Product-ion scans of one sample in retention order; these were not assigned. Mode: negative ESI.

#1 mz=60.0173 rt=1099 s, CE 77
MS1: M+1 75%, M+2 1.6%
data:
  60.017: 100
  59.985: 1

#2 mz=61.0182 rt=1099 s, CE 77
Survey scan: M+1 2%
data:
  61.018: 100

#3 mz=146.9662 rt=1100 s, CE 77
data:
  99.543: 3
  95.995: 3
  81.691: 3
  75.804: 2
  72.001: 3
  61.988: 100
  55.611: 3

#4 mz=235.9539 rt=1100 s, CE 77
data:
  106.496: 97
  68.670: 98
  67.145: 100

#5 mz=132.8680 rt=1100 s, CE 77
data:
  132.868: 100
  115.004: 23
  87.995: 4
  71.014: 11

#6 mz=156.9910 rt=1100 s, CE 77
data:
  76.903: 14
  59.014: 100

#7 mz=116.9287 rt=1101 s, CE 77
data:
  116.929: 100
  99.926: 35
  90.010: 2
  73.030: 2
  59.014: 1

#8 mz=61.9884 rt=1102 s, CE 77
data:
  61.988: 100
  45.994: 6

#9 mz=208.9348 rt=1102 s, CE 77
data:
  92.144: 90
  88.595: 86
  80.286: 92
  70.682: 100
  51.007: 93

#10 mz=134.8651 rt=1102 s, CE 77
data:
  134.866: 100
  126.891: 4
  99.926: 13

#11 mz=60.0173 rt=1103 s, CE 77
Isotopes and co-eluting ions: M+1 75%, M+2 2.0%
data:
  60.017: 100
  59.985: 1

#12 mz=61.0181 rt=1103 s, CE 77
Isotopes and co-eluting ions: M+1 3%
data:
  61.018: 100
  60.993: 1

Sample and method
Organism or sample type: Escherichia coli
Acquired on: Thermo Orbitrap Exploris 240
Run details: time: 4 h; material: bacterial cell pellet; strain: clinical isolate; dose: 4x MIC
Dataset: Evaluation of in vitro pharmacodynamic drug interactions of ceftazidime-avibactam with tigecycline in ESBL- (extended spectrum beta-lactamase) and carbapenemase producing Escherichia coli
